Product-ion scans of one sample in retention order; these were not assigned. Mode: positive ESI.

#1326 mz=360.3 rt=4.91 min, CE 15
MZ 91.1 | intensity 48
MZ 216.2 | intensity 11
MZ 268.3 | intensity 58
MZ 269.3 | intensity 15
MZ 278.0 | intensity 12
MZ 300.7 | intensity 17
MZ 306.4 | intensity 13
MZ 360.2 | intensity 12
MZ 360.3 | intensity 42
MZ 360.4 | intensity 100

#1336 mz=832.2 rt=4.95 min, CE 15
MZ 147.1 | intensity 23
MZ 207.0 | intensity 23
MZ 221.1 | intensity 44
MZ 267.0 | intensity 22
MZ 281.0 | intensity 58
MZ 355.1 | intensity 100
MZ 356.1 | intensity 38
MZ 357.1 | intensity 26
MZ 415.0 | intensity 19
MZ 832.2 | intensity 47

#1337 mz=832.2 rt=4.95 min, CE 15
MZ 207.0 | intensity 25
MZ 221.1 | intensity 73
MZ 267.0 | intensity 23
MZ 281.0 | intensity 100
MZ 327.0 | intensity 20
MZ 341.0 | intensity 43
MZ 355.1 | intensity 83
MZ 356.1 | intensity 21
MZ 357.1 | intensity 33
MZ 832.2 | intensity 29

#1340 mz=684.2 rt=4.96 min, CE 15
MZ 207.0 | intensity 32
MZ 221.1 | intensity 23
MZ 281.0 | intensity 25
MZ 341.0 | intensity 100
MZ 342.0 | intensity 36
MZ 343.0 | intensity 18
MZ 355.1 | intensity 35
MZ 429.1 | intensity 57
MZ 430.1 | intensity 27
MZ 684.2 | intensity 27

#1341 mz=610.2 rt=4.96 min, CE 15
MZ 73.0 | intensity 19
MZ 147.1 | intensity 35
MZ 221.1 | intensity 22
MZ 267.0 | intensity 34
MZ 281.0 | intensity 71
MZ 355.1 | intensity 100
MZ 356.1 | intensity 26
MZ 357.1 | intensity 22
MZ 489.0 | intensity 16
MZ 524.7 | intensity 16

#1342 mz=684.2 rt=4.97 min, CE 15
MZ 207.0 | intensity 49
MZ 221.1 | intensity 22
MZ 281.0 | intensity 28
MZ 341.0 | intensity 100
MZ 342.0 | intensity 19
MZ 343.0 | intensity 19
MZ 355.1 | intensity 38
MZ 401.0 | intensity 23
MZ 429.1 | intensity 70
MZ 430.1 | intensity 38

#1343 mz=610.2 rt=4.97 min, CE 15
MZ 147.1 | intensity 25
MZ 207.0 | intensity 15
MZ 221.1 | intensity 42
MZ 222.1 | intensity 15
MZ 267.0 | intensity 14
MZ 267.0 | intensity 57
MZ 281.0 | intensity 47
MZ 355.1 | intensity 100
MZ 356.1 | intensity 48
MZ 519.9 | intensity 15

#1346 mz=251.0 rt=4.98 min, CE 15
MZ 51.2 | intensity 51
MZ 65.5 | intensity 100
MZ 78.1 | intensity 63
MZ 79.1 | intensity 75
MZ 81.8 | intensity 47
MZ 98.9 | intensity 49
MZ 148.2 | intensity 47
MZ 163.4 | intensity 65
MZ 191.0 | intensity 48
MZ 240.3 | intensity 80

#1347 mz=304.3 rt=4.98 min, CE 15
MZ 57.6 | intensity 20
MZ 72.6 | intensity 22
MZ 91.1 | intensity 22
MZ 98.1 | intensity 18
MZ 157.0 | intensity 23
MZ 212.2 | intensity 100
MZ 213.2 | intensity 24
MZ 213.6 | intensity 17
MZ 294.2 | intensity 19
MZ 304.3 | intensity 52

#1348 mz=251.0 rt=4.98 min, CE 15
MZ 85.1 | intensity 19
MZ 93.1 | intensity 51
MZ 95.1 | intensity 18
MZ 113.1 | intensity 36
MZ 130.1 | intensity 24
MZ 139.0 | intensity 22
MZ 159.0 | intensity 19
MZ 212.1 | intensity 100
MZ 221.1 | intensity 22
MZ 230.1 | intensity 21

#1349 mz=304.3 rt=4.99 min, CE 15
MZ 53.8 | intensity 14
MZ 91.1 | intensity 37
MZ 152.1 | intensity 10
MZ 192.0 | intensity 19
MZ 210.1 | intensity 23
MZ 212.2 | intensity 60
MZ 217.1 | intensity 20
MZ 270.0 | intensity 12
MZ 271.1 | intensity 13
MZ 304.3 | intensity 100

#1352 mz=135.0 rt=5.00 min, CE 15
MZ 50.6 | intensity 72
MZ 54.1 | intensity 64
MZ 66.7 | intensity 83
MZ 92.9 | intensity 68
MZ 93.1 | intensity 79
MZ 94.4 | intensity 100
MZ 100.0 | intensity 72
MZ 104.4 | intensity 82
MZ 107.8 | intensity 61
MZ 111.5 | intensity 67

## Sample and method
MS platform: Waters SYNAPT G2-S
